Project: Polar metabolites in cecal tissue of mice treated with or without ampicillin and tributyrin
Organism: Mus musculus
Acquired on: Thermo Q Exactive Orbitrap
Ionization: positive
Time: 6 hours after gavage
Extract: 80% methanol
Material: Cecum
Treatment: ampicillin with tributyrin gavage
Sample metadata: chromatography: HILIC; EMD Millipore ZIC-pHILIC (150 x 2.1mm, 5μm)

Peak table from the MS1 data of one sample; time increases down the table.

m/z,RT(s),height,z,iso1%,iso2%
73.065,686,2.0e5,-,-,-
85.076,686,2.0e5,-,-,-
188.111,686,1.7e5,-,-,-
117.102,686,1.5e5,-,-,-
115.086,686,1.2e5,-,-,-
144.065,686,1.1e5,-,-,-
151.096,686,1.0e5,-,-,-
244.191,686,9.8e4,-,-,-
259.069,686,9.7e4,-,-,-
298.097,686,9.6e4,-,-,-
102.055,686,7.9e4,-,-,-
261.121,686,7.3e4,-,-,-
145.097,686,5.8e4,-,-,-
94.929,686,5.7e4,-,-,-
212.139,688,2.5e5,-,-,-
60.045,688,1.8e5,-,-,-
136.087,688,8.6e4,-,-,-
62.982,688,6.4e4,-,-,-
121.076,690,4.8e5,-,-,-
102.102,690,4.4e5,-,-,-
234.097,690,2.1e5,-,-,-
125.071,690,1.5e5,-,-,-
257.053,690,1.0e5,-,-,-
97.076,690,8.0e4,-,-,-
113.071,690,7.9e4,-,-,-
171.077,690,7.1e4,-,-,-
80.049,690,7.1e4,-,-,-
232.040,690,6.5e4,-,-,-
138.066,690,5.8e4,-,-,-
475.132,690,1.1e5,1,21,8
144.982,692,4.4e5,-,-,-
59.073,692,3.3e5,-,-,-
147.047,692,3.0e5,-,-,-
103.086,692,2.7e5,-,-,-
130.098,692,1.7e5,-,-,-
160.097,692,1.5e5,-,-,-
84.044,692,1.4e5,-,-,-
112.050,692,1.3e5,-,-,-
233.113,692,1.3e5,-,-,-
241.154,692,1.1e5,-,-,-
151.061,692,9.3e4,-,-,-
188.128,692,9.3e4,-,-,-
84.055,692,7.1e4,-,-,-
89.060,692,6.2e4,-,-,-
164.074,694,4.1e5,-,-,-
217.118,694,4.1e5,-,-,-
254.161,694,3.7e5,1,15,-
203.052,694,2.6e5,-,-,-
110.071,694,1.4e5,-,-,-
162.180,694,1.4e5,-,-,-
144.927,694,1.1e5,-,-,-
76.039,694,7.6e4,-,-,-
128.082,694,7.5e4,-,-,-
163.110,695,7.2e5,-,-,-
148.043,695,4.8e5,-,-,-
102.091,695,2.9e5,-,-,-
202.180,695,2.2e5,-,-,-
58.064,695,2.2e5,-,-,-
76.076,695,2.2e5,-,-,-
103.039,695,1.8e5,-,-,-
170.117,695,1.6e5,-,-,-
249.046,695,1.3e5,-,-,-
191.164,695,1.2e5,-,-,-
141.066,695,1.2e5,-,-,-
101.071,695,1.2e5,-,-,-
219.026,695,1.0e5,-,-,-
178.107,695,1.0e5,-,-,-
55.054,695,9.1e4,-,-,-
128.953,695,8.5e4,-,-,-
147.113,695,8.3e4,-,-,-
62.060,695,7.6e4,-,-,-
90.977,695,6.7e4,-,-,-
59.073,697,4.1e5,-,-,-
161.130,697,1.7e5,-,-,-
60.056,697,1.5e5,-,-,-
162.045,697,1.1e5,-,-,-
75.055,697,8.5e4,-,-,-
72.977,699,6.0e5,-,-,-
71.060,699,1.2e5,-,-,-
101.060,699,7.5e4,-,-,-
271.027,699,7.0e4,-,-,-
109.076,699,6.2e4,-,-,-
284.197,699,6.0e4,-,-,-
88.087,701,2.2e5,-,-,-
98.071,701,1.3e5,-,-,-
211.105,701,8.1e4,-,-,-
89.071,703,3.1e5,-,-,-
262.129,703,2.2e5,-,-,-
125.986,703,1.3e5,-,-,-
110.008,703,1.1e5,-,-,-
154.050,703,9.4e4,-,-,-
139.119,703,8.7e4,-,-,-
208.039,703,6.7e4,-,-,-
167.013,705,4.0e5,-,-,-
192.062,705,2.1e5,-,-,-
172.060,705,2.0e5,-,-,-
161.092,705,1.2e5,-,-,-
190.090,705,1.1e5,-,-,-
171.076,705,8.8e4,-,-,-
170.081,705,8.3e4,-,-,-
126.091,705,8.1e4,-,-,-
126.055,705,7.9e4,-,-,-
191.103,705,6.7e4,-,-,-
138.066,705,6.5e4,-,-,-
136.062,707,6.8e5,-,-,-
333.169,707,4.9e5,1,10,-
152.036,707,1.6e5,-,-,-
137.046,707,1.3e5,-,-,-
148.060,707,1.3e5,-,-,-
253.122,707,1.2e5,-,-,-
227.079,707,1.1e5,-,-,-
118.122,707,8.9e4,-,-,-
62.060,707,8.3e4,-,-,-
196.097,707,6.2e4,-,-,-
276.196,709,3.1e5,-,-,-
123.078,709,1.2e5,-,-,-
106.050,709,9.2e4,-,-,-
146.092,709,7.8e4,-,-,-
120.081,709,6.2e4,-,-,-
268.053,709,5.9e4,-,-,-
144.102,711,2.6e5,-,-,-
146.980,711,2.6e5,-,-,-
267.109,711,2.1e5,-,-,-
99.055,711,1.2e5,-,-,-
305.134,711,8.7e4,-,-,-
92.070,711,7.4e4,-,-,-
158.154,711,7.3e4,-,-,-
220.082,711,6.8e4,-,-,-
113.071,711,6.7e4,-,-,-
123.055,713,5.1e5,-,-,-
88.112,713,4.7e5,-,-,-
102.128,713,3.9e5,-,-,-
83.060,713,3.1e5,-,-,-
162.076,713,1.9e5,-,-,-
128.070,713,1.6e5,-,-,-
156.065,713,1.5e5,-,-,-
192.123,713,1.2e5,-,-,-
211.069,713,9.1e4,-,-,-
208.060,713,8.7e4,-,-,-
158.081,713,7.2e4,-,-,-
178.107,713,6.5e4,-,-,-
188.139,713,5.7e4,-,-,-
203.015,715,9.4e4,-,-,-
260.074,715,7.1e4,-,-,-
190.118,715,5.7e4,-,-,-
268.104,717,3.1e5,-,-,-
198.076,717,1.3e5,-,-,-
244.191,717,1.1e5,-,-,-
207.159,717,6.6e4,-,-,-
191.055,717,6.5e4,-,-,-
218.989,717,6.0e4,-,-,-
129.066,719,3.7e5,-,-,-
205.004,719,1.2e5,-,-,-
188.128,719,9.9e4,-,-,-
189.030,719,9.7e4,-,-,-
244.129,719,7.0e4,-,-,-
115.123,719,6.8e4,-,-,-
206.102,721,4.4e5,-,-,-
74.060,721,2.0e5,-,-,-
82.065,721,1.1e5,-,-,-
227.114,721,9.7e4,-,-,-
96.044,721,7.6e4,-,-,-
216.067,721,7.4e4,-,-,-
277.199,721,7.2e4,-,-,-
251.124,721,7.1e4,-,-,-
102.066,721,5.8e4,-,-,-
114.091,722,3.7e5,-,-,-
205.082,722,3.0e5,-,-,-
201.087,722,2.3e5,-,-,-
251.054,722,2.3e5,-,-,-
214.099,722,9.4e4,-,-,-
209.069,722,8.8e4,-,-,-
397.165,722,6.7e4,-,-,-
207.072,722,6.6e4,-,-,-
147.065,722,6.3e4,-,-,-
107.070,722,5.9e4,-,-,-
243.038,722,5.9e4,-,-,-
227.064,722,5.6e4,-,-,-
194.085,724,6.1e5,1,11,-
214.091,724,5.7e5,1,7,-
131.118,724,5.2e5,-,-,-
135.101,724,2.6e5,-,-,-
119.083,724,2.0e5,-,-,-
218.113,724,1.6e5,-,-,-
119.049,724,1.2e5,-,-,-
315.158,724,1.2e5,-,-,-
89.079,724,1.1e5,-,-,-
265.131,724,1.0e5,-,-,-
297.144,724,1.0e5,-,-,-
246.095,724,9.9e4,-,-,-
298.097,724,9.5e4,-,-,-
232.040,724,8.6e4,-,-,-
80.049,724,8.1e4,-,-,-
226.180,724,7.5e4,-,-,-
213.094,724,7.2e4,-,-,-
265.112,724,6.7e4,-,-,-
187.071,724,5.8e4,-,-,-
825.174,725,6.8e4,2,53,-
131.081,726,6.5e5,-,-,-
221.042,726,4.7e5,-,-,-
